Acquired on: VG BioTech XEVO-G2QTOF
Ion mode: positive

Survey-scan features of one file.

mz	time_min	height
128.952	1.85	3.5e2
186.957	1.85	6.0e2
241.154	1.85	7.0e2
380.044	1.85	7.0e2
217.951	1.85	4.9e2
213.981	1.85	4.3e2
380.038	1.86	4.2e2
269.107	1.86	6.4e2
381.050	1.86	5.3e2
113.965	1.87	8.0e2
289.972	1.87	4.0e2
134.108	1.88	3.4e2
228.966	1.88	4.6e2
228.085	1.88	4.4e2
269.110	1.88	4.6e2
228.088	1.90	3.7e2
111.020	1.90	3.9e2
196.047	1.90	4.3e2
128.071	1.91	5.2e2
241.153	1.91	3.9e2
241.157	1.91	5.0e2
200.129	1.92	3.7e2
132.087	1.92	3.3e2
128.951	1.93	4.6e2
158.003	1.93	4.3e2
152.058	1.93	4.2e2
299.112	1.93	4.8e2
268.105	1.93	5.0e2
210.057	1.93	5.2e2
268.099	1.93	4.1e2
583.167	1.94	6.7e2
299.120	1.94	6.2e2
268.110	1.95	3.3e2
241.155	1.95	3.6e2
216.143	1.97	5.2e2
171.148	1.98	3.4e2
137.063	1.98	3.6e2
89.506	1.98	3.6e2
96.962	1.99	4.9e2
241.157	1.99	4.6e2
128.954	2.00	5.5e2
229.155	2.01	6.1e2
342.141	2.02	4.8e2
128.951	2.03	7.5e2
89.509	2.03	4.4e2
195.069	2.05	6.6e2
171.993	2.05	3.7e2
178.051	2.05	3.5e2
203.081	2.06	4.2e2
124.040	2.06	3.5e2
159.964	2.06	3.7e2
169.979	2.07	3.8e2
153.040	2.07	5.8e2
145.930	2.07	4.1e2
306.040	2.07	5.2e2
307.049	2.08	4.0e2
171.145	2.08	3.4e2
253.127	2.08	3.5e2
298.190	2.08	3.8e2
304.150	2.09	3.4e2
128.953	2.11	6.5e2
287.113	2.11	5.2e2
233.983	2.11	4.6e2
112.019	2.12	3.5e2
145.050	2.13	4.2e2
127.040	2.13	3.9e2
159.964	2.13	3.7e2
158.004	2.15	4.9e2
96.962	2.15	4.7e2
421.162	2.15	3.7e2
204.087	2.15	4.2e2
421.156	2.16	4.5e2
111.021	2.16	8.1e2
207.078	2.16	3.4e2
89.508	2.16	3.3e2
156.967	2.17	3.8e2
171.994	2.18	4.2e2
112.020	2.19	4.6e2
171.152	2.19	3.8e2
96.962	2.19	5.6e2
227.073	2.20	6.6e2
279.134	2.20	5.5e2
250.095	2.21	4.8e2
132.103	2.21	3.6e2
192.065	2.21	4.4e2
158.004	2.23	4.9e2
159.966	2.24	3.7e2
89.507	2.24	6.6e2
302.124	2.24	5.4e2
128.951	2.25	7.6e2
182.985	2.25	6.1e2
302.121	2.25	5.9e2
180.064	2.26	3.6e2
180.069	2.26	3.4e2
184.986	2.26	3.7e2
118.087	2.27	4.4e2
302.128	2.27	3.4e2
156.966	2.27	3.4e2
112.019	2.27	4.7e2
275.108	2.28	4.0e2
138.056	2.28	4.2e2
302.126	2.28	3.4e2
169.978	2.28	4.0e2
298.186	2.28	3.9e2
182.987	2.29	5.5e2
306.040	2.29	4.6e2
110.021	2.29	7.9e2
158.004	2.29	5.6e2
226.070	2.30	3.8e2
275.112	2.30	8.3e2
199.989	2.30	3.8e2
113.964	2.31	6.5e2
168.093	2.33	7.4e2
96.962	2.33	4.1e2
107.050	2.33	7.5e2
190.086	2.33	5.2e2
132.054	2.34	4.5e2
369.130	2.34	7.0e2
171.994	2.35	4.6e2
190.088	2.35	4.4e2
110.020	2.36	5.8e2
184.986	2.37	3.4e2
302.123	2.37	6.9e2
96.962	2.37	4.8e2
112.019	2.37	4.0e2
200.092	2.38	4.9e2
89.507	2.39	3.7e2
124.040	2.39	3.8e2
196.060	2.39	3.7e2
159.963	2.39	3.5e2
384.114	2.40	5.0e2
694.212	2.40	4.0e2
171.992	2.41	4.0e2
241.052	2.42	6.6e2
89.507	2.43	4.4e2
227.105	2.44	5.3e2
127.040	2.44	7.7e2
342.215	2.44	7.6e2
317.082	2.44	7.9e2
127.039	2.45	7.8e2
319.136	2.45	6.4e2
317.087	2.45	5.5e2
225.076	2.45	5.3e2
348.017	2.45	4.4e2
171.994	2.45	3.7e2
109.028	2.45	5.2e2
154.992	2.46	3.6e2
146.061	2.46	3.4e2
231.052	2.46	5.8e2
223.056	2.47	5.6e2
237.036	2.47	3.4e2
113.964	2.47	7.2e2
182.986	2.48	5.7e2
202.109	2.48	4.1e2
171.992	2.48	3.5e2
158.002	2.48	4.1e2
89.507	2.49	4.8e2
171.152	2.49	3.3e2
158.005	2.50	5.9e2
171.148	2.50	4.1e2
225.077	2.52	4.7e2
169.978	2.53	4.4e2
171.993	2.53	3.7e2
112.076	2.54	5.2e2
171.153	2.54	3.4e2
355.113	2.55	6.7e2
170.081	2.55	7.4e2
159.963	2.55	3.4e2
199.988	2.56	3.8e2
182.988	2.56	4.4e2
96.962	2.57	4.1e2
199.061	2.58	7.2e2
155.070	2.58	3.4e2
182.985	2.58	5.2e2
157.050	2.58	3.6e2
207.066	2.58	5.1e2
154.990	2.58	3.8e2
128.951	2.58	8.1e2
130.066	2.59	7.0e2
166.088	2.59	3.6e2
171.994	2.60	5.2e2
156.966	2.60	4.4e2
89.508	2.60	3.8e2
131.050	2.60	4.1e2
158.004	2.64	5.8e2
400.148	2.64	4.1e2
188.111	2.64	8.4e2
184.986	2.64	3.8e2
342.213	2.65	5.2e2
89.507	2.65	4.3e2
182.987	2.66	5.2e2
171.150	2.66	3.7e2
238.092	2.66	5.4e2
169.977	2.67	5.1e2
154.991	2.67	3.7e2
112.018	2.68	6.5e2
159.963	2.68	4.2e2
182.984	2.70	5.8e2
156.965	2.71	3.4e2
199.989	2.71	3.5e2
159.965	2.71	3.6e2
199.986	2.72	3.5e2
239.149	2.72	8.2e2
112.019	2.73	3.8e2
532.161	2.74	4.4e2
98.514	2.74	3.4e2
113.964	2.75	6.5e2
154.991	2.75	4.1e2
128.951	2.77	8.2e2
156.967	2.77	3.7e2
158.002	2.77	6.1e2
112.019	2.79	5.1e2
307.169	2.81	6.4e2
147.064	2.81	7.8e2
209.093	2.81	4.2e2
171.151	2.81	3.4e2
160.094	2.81	4.4e2
221.093	2.81	3.9e2
144.081	2.81	8.2e2
203.082	2.81	4.0e2
220.087	2.81	3.4e2
170.061	2.82	4.4e2
171.992	2.82	3.4e2
162.053	2.82	3.6e2
130.066	2.83	6.7e2
209.094	2.83	5.6e2
192.067	2.83	7.1e2
237.085	2.83	6.4e2
89.507	2.83	4.0e2
334.034	2.84	4.9e2
156.967	2.84	3.6e2
130.065	2.85	4.3e2
279.094	2.86	4.0e2
171.994	2.86	3.5e2
96.962	2.87	4.6e2
159.095	2.87	3.9e2
177.056	2.88	6.5e2
339.988	2.88	6.3e2
154.992	2.89	3.5e2
96.961	2.91	4.8e2
112.020	2.91	6.5e2
132.048	2.91	3.8e2
162.041	2.92	7.8e2
395.014	2.92	4.6e2
171.151	2.92	3.7e2
385.116	2.92	3.5e2
342.105	2.93	4.4e2
324.095	2.93	4.0e2
196.046	2.93	4.5e2
154.992	2.94	3.5e2
283.175	2.96	6.8e2
158.003	2.96	5.5e2
328.231	2.97	5.3e2
346.151	2.97	4.8e2
171.993	2.97	4.6e2
382.036	2.98	7.5e2
89.508	2.98	4.7e2
158.001	2.98	3.7e2
346.153	2.98	5.6e2
171.150	2.99	3.8e2
96.963	2.99	3.7e2
159.964	3.00	4.7e2
154.989	3.00	3.4e2
283.175	3.00	3.8e2
112.019	3.01	6.2e2
96.961	3.01	4.4e2
341.143	3.01	3.8e2
225.076	3.02	4.1e2
169.979	3.03	5.3e2
199.989	3.03	4.4e2
341.134	3.03	4.2e2
279.135	3.04	7.5e2
154.990	3.05	3.4e2
89.507	3.05	5.4e2
113.964	3.06	6.7e2
169.978	3.08	4.6e2
254.104	3.08	3.8e2
184.117	3.08	3.4e2
113.965	3.08	5.6e2
154.991	3.09	3.3e2
234.099	3.09	4.6e2
467.074	3.09	3.9e2
169.979	3.11	4.5e2
182.986	3.11	6.2e2
130.160	3.12	5.6e2
464.167	3.12	3.5e2
504.982	3.15	4.5e2
162.035	3.15	4.0e2
331.129	3.15	6.2e2
174.038	3.15	5.8e2
259.125	3.15	5.8e2
239.050	3.15	5.0e2
156.071	3.15	3.8e2
189.049	3.15	7.2e2
498.170	3.16	6.2e2
368.103	3.16	4.5e2
449.069	3.16	4.1e2
391.092	3.16	4.7e2
209.157	3.16	3.5e2
370.117	3.17	6.6e2
209.154	3.17	4.6e2
327.202	3.18	5.1e2
372.260	3.18	4.3e2
199.989	3.19	3.4e2
98.513	3.20	3.9e2
90.506	3.20	3.6e2
169.978	3.22	4.7e2
96.962	3.23	4.7e2
171.996	3.24	3.8e2
440.148	3.24	4.2e2
199.989	3.24	4.0e2
208.061	3.24	3.3e2
154.990	3.25	4.0e2
171.993	3.26	5.5e2
113.964	3.26	5.9e2
208.065	3.26	4.8e2
184.985	3.27	3.5e2
158.003	3.28	5.7e2
89.507	3.29	4.9e2
156.967	3.29	4.7e2
199.988	3.29	4.0e2
356.111	3.30	4.3e2
159.964	3.30	3.7e2
184.985	3.30	4.0e2
302.151	3.31	3.7e2
89.505	3.31	4.2e2
161.060	3.32	3.8e2
96.963	3.32	3.5e2
171.150	3.33	3.4e2
154.992	3.33	3.8e2
161.063	3.33	3.3e2
177.056	3.34	7.2e2
331.122	3.35	4.2e2
279.094	3.35	3.9e2
487.050	3.35	6.1e2
369.118	3.36	6.1e2
145.050	3.36	4.4e2
609.156	3.36	3.7e2
245.159	3.36	3.8e2
89.506	3.36	3.4e2
404.157	3.36	6.9e2
800.201	3.36	3.6e2
147.045	3.36	7.1e2
602.091	3.36	3.6e2
331.117	3.36	6.5e2
599.661	3.36	4.0e2
406.100	3.36	3.6e2
609.148	3.36	5.5e2
826.169	3.36	5.0e2
163.061	3.36	4.6e2
666.121	3.36	4.4e2
487.063	3.36	4.2e2
801.218	3.36	3.7e2
371.231	3.36	3.6e2
415.085	3.37	6.5e2
325.114	3.37	5.6e2
414.595	3.37	5.7e2
800.712	3.37	4.2e2
176.043	3.37	6.8e2
599.164	3.37	4.7e2
145.052	3.37	4.3e2
827.176	3.37	5.3e2
826.158	3.37	4.1e2
487.057	3.38	5.2e2
415.092	3.38	6.2e2
369.119	3.38	4.6e2
827.166	3.38	5.3e2
796.250	3.38	3.5e2
442.050	3.39	3.8e2
174.970	3.39	6.7e2
209.045	3.39	4.8e2
433.188	3.39	3.9e2
176.969	3.40	3.4e2
174.972	3.41	3.5e2
244.099	3.41	3.4e2
441.040	3.41	4.7e2
225.152	3.41	4.1e2
159.962	3.41	3.8e2
209.073	3.41	3.7e2
456.150	3.41	3.9e2
443.100	3.41	3.8e2
175.148	3.41	5.5e2
432.260	3.42	6.0e2
193.126	3.42	4.1e2
427.123	3.42	5.1e2
123.118	3.42	3.6e2
130.066	3.42	3.5e2
182.986	3.42	7.3e2
440.115	3.42	3.8e2
225.149	3.42	5.0e2
123.118	3.43	3.6e2
795.243	3.43	3.3e2
179.072	3.43	3.3e2
189.129	3.43	5.5e2
89.508	3.43	5.5e2
199.988	3.43	4.5e2
409.104	3.43	7.3e2
159.966	3.43	4.0e2
450.201	3.43	3.6e2
177.054	3.44	3.8e2
